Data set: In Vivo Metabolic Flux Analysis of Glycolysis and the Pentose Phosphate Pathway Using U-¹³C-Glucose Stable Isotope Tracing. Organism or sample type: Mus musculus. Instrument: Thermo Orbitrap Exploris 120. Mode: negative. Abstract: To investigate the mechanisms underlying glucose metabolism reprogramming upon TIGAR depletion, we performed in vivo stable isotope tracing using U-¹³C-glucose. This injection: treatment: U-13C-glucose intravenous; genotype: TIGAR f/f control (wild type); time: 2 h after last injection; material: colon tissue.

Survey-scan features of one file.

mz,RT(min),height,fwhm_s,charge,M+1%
197.0577,4.76,2.5e5,3,-,-
201.0710,4.76,1.8e6,3,1,17
185.0762,4.76,1.5e6,2,-,-
237.0915,4.76,1.4e6,3,-,-
145.0619,4.76,1.3e6,2,-,-
118.0510,4.76,1.1e6,2,-,-
279.9851,4.76,8.6e5,4,-,-
217.1193,4.76,7.2e5,2,-,-
184.0729,4.76,5.5e5,2,-,-
114.0197,4.76,4.7e5,2,-,-
322.9456,4.76,4.5e5,3,-,-
100.0678,4.76,3.4e5,3,-,-
173.0091,4.76,3.4e5,3,-,-
154.0622,4.76,3.0e5,3,-,-
471.9565,4.76,2.9e5,2,-,-
547.1684,4.76,2.8e5,2,-,-
606.7389,4.76,2.7e5,3,-,-
127.0513,4.76,2.7e5,3,-,-
221.0123,4.76,2.5e5,3,-,-
359.1195,4.77,1.9e6,2,-,-
265.1479,4.77,1.7e6,4,1,14
97.0295,4.77,1.4e6,2,-,-
482.9984,4.77,1.1e6,3,-,-
89.0154,4.77,1.1e6,1,-,-
113.0244,4.77,7.9e5,2,-,-
472.9546,4.77,4.6e5,3,-,-
143.0350,4.77,4.5e5,3,-,-
225.0616,4.77,4.3e5,3,-,-
325.1843,4.77,3.7e5,2,-,-
81.0346,4.77,3.6e5,2,-,-
317.9768,4.77,3.3e5,11,-,-
318.9477,4.77,3.3e5,3,-,-
162.8934,4.77,3.1e5,7,-,-
95.0138,4.77,3.0e5,3,-,-
198.0610,4.77,3.0e5,4,-,-
152.0467,4.77,2.9e5,4,-,-
351.9143,4.77,2.7e5,3,-,-
321.0492,4.77,2.7e5,2,-,-
225.0995,4.77,2.5e5,2,-,-
75.0088,4.77,2.1e6,4,-,-
367.1053,4.77,1.6e6,3,1,15
201.0255,4.77,9.5e5,19,-,-
244.1302,4.77,8.1e5,2,-,-
183.0695,4.77,7.4e5,2,-,-
222.0619,4.77,6.1e5,2,-,-
260.9708,4.77,4.8e5,5,-,-
238.8357,4.77,3.6e5,4,-,-
339.1998,4.77,3.6e5,3,-,-
412.9334,4.77,3.5e5,3,-,-
209.0303,4.77,2.8e5,4,-,-
226.1197,4.77,2.8e5,1,-,-
193.0353,4.77,2.6e5,3,-,-
323.9470,4.77,2.4e5,3,-,-
279.9811,4.78,1.8e6,5,1,22
195.0510,4.78,1.1e6,4,-,-
133.0143,4.78,7.1e5,3,-,-
99.9258,4.78,6.4e5,12,-,-
298.0239,4.78,6.3e5,3,-,-
294.9969,4.78,4.7e5,4,-,-
145.0142,4.78,4.0e5,1,-,-
140.0118,4.78,3.8e5,1,-,-
377.9978,4.78,3.1e5,3,-,-
224.9497,4.78,3.0e5,4,-,-
166.0544,4.78,2.9e5,3,-,-
494.9364,4.78,2.7e5,4,-,-
72.9931,4.78,3.8e5,4,-,-
152.9958,4.78,3.6e5,2,-,-
274.1773,4.79,1.1e6,2,-,-
103.0037,4.79,3.1e5,4,-,-
261.0286,4.79,7.2e5,2,-,-
71.0139,4.79,1.3e6,1,-,-
261.9786,4.80,4.1e5,4,-,-
215.9969,4.81,4.1e5,3,-,-
116.0717,4.81,5.5e5,3,-,-
134.0472,4.81,3.9e5,8,-,-
176.8953,4.81,3.5e5,2,-,-
71.0139,4.81,3.4e5,6,-,-
191.9838,4.82,7.5e5,9,-,-
136.8917,4.82,8.0e5,1,-,-
192.9114,4.82,4.1e5,2,-,-
161.0456,4.83,8.9e5,2,-,-
176.8953,4.84,3.5e5,2,-,-
141.0169,4.84,1.8e6,4,-,-
199.8510,4.84,2.5e5,4,-,-
135.8948,4.84,3.2e5,3,-,-
191.9838,4.85,7.9e5,5,-,-
192.9114,4.85,4.2e5,4,-,-
168.9894,4.87,4.4e5,4,-,-
129.0195,4.88,1.1e6,2,-,-
99.0088,4.88,4.3e5,3,1,8
147.0299,4.88,1.8e6,3,-,-
87.0087,4.88,1.2e6,1,-,-
260.9708,4.88,1.2e6,3,1,4
161.0455,4.88,1.1e6,2,-,-
279.9815,4.88,8.3e5,3,1,20
191.0197,4.88,5.9e5,3,-,-
242.9602,4.88,3.9e5,3,-,-
111.0088,4.88,3.9e5,4,-,-
129.0194,4.88,1.2e6,2,-,-
215.0328,4.88,9.4e5,2,1,9
295.9948,4.88,7.9e5,3,1,10
276.9869,4.88,4.6e5,3,1,10
261.9784,4.88,2.5e5,3,-,-
117.9287,4.89,1.7e6,15,-,-
159.9392,4.89,4.7e5,5,-,-
168.9893,4.89,4.3e5,1,-,-
88.0404,4.89,3.0e5,5,-,-
112.0517,4.90,1.2e6,4,-,-
235.9788,4.90,3.2e5,27,-,-
87.0087,4.90,8.5e5,1,-,-
99.9257,4.90,4.2e5,4,-,-
141.0169,4.92,1.6e6,2,-,-
168.9893,4.93,4.5e5,2,-,-
176.8953,4.93,4.2e5,4,-,-
131.0826,4.93,5.2e5,1,1,12
87.0087,4.94,4.1e5,3,-,-
112.0517,4.94,1.1e6,5,-,-
174.0884,4.95,3.2e5,4,-,-
88.0404,4.95,2.9e5,2,-,-
131.0826,4.96,6.0e5,3,-,-
576.0934,4.96,4.9e5,2,-,-
100.9336,4.96,2.8e5,4,-,-
214.8593,4.96,1.1e6,7,-,-
228.9446,4.96,8.0e5,3,-,-
628.9974,4.96,7.2e5,3,1,29
577.0969,4.96,6.1e5,3,1,25
610.0358,4.96,4.8e5,3,-,-
195.0510,4.96,4.7e5,5,1,11
134.0472,4.96,4.1e5,5,-,-
304.9791,4.96,3.7e5,9,1,18
594.0620,4.97,1.1e6,3,1,23
246.9918,4.97,7.0e5,2,1,8
298.0238,4.97,5.3e5,3,1,12
199.8510,4.97,5.2e5,8,-,-
627.9997,4.97,4.9e5,3,-,-
218.8519,4.97,5.8e5,7,1,6
176.8953,4.97,4.5e5,3,-,-
134.0472,4.98,4.4e5,4,-,-
378.0976,4.98,3.3e5,3,1,23
192.9114,4.98,4.8e5,3,-,-
176.8952,5.00,4.1e5,1,-,-
141.0169,5.00,1.6e6,3,-,-
236.9713,5.01,2.0e6,23,1,7
112.0517,5.01,1.1e6,4,-,-
118.9269,5.01,4.2e5,3,-,-
294.8311,5.02,6.1e5,8,-,-
191.9838,5.02,8.5e5,12,-,-
236.9768,5.02,5.1e5,26,-,-
410.5634,5.02,4.5e5,3,2,47
340.7960,5.02,3.1e5,9,1,17
236.9713,5.03,1.9e6,4,-,-
195.9058,5.03,1.6e6,15,-,-
176.8953,5.03,6.0e5,2,-,-
272.8832,5.03,5.9e5,9,-,-
192.9114,5.03,5.7e5,4,-,-
237.8712,5.03,5.5e5,18,-,-
118.9269,5.03,4.5e5,2,-,-
240.8708,5.04,8.5e5,10,-,-
236.9528,5.04,5.3e5,10,-,-
234.8722,5.04,5.0e5,10,-,-
99.9257,5.04,4.3e5,5,-,-
242.8728,5.04,3.2e5,10,-,-
140.0118,5.04,7.4e5,1,-,-
298.0239,5.04,5.1e5,4,1,29
608.1503,5.04,2.8e5,2,1,21
147.0299,5.05,7.1e5,2,-,-
171.0063,5.05,6.0e5,1,-,-
135.8948,5.05,5.1e5,18,-,-
159.9392,5.05,4.7e5,11,-,-
296.0516,5.05,4.3e5,4,1,11
243.0275,5.05,3.4e5,3,1,15
129.0194,5.05,5.8e5,4,1,10
87.0087,5.05,4.3e5,4,-,-
134.0472,5.05,3.8e5,7,-,-
191.0197,5.05,3.7e5,4,-,-
306.9429,5.05,2.9e5,4,-,-
168.9894,5.06,4.9e5,5,-,-
140.0118,5.06,2.1e6,2,-,-
277.9527,5.06,1.6e6,2,-,-
486.0218,5.06,1.3e6,2,-,-
78.9590,5.06,7.4e5,3,-,-
556.1649,5.06,3.6e5,3,1,21
77.8980,5.06,3.3e5,2,-,-
859.2160,5.06,3.3e5,2,1,27
133.0143,5.06,3.2e5,4,1,17
666.1433,5.06,3.2e5,2,-,-
331.9849,5.06,3.0e5,4,-,-
270.9317,5.06,2.8e5,2,-,-
881.1983,5.06,2.7e5,2,-,-
269.9683,5.06,2.5e5,3,-,-
311.9795,5.07,2.1e6,2,1,7
451.0864,5.07,1.8e6,2,1,13
521.9987,5.07,1.8e6,3,1,12
700.0800,5.07,1.4e6,2,-,-
152.9958,5.07,1.3e6,3,1,4
330.9873,5.07,1.3e6,4,-,-
112.0517,5.07,1.2e6,2,-,-
429.1044,5.07,9.2e5,2,1,13
467.0603,5.07,7.1e5,2,1,12
485.0242,5.07,6.1e5,3,-,-
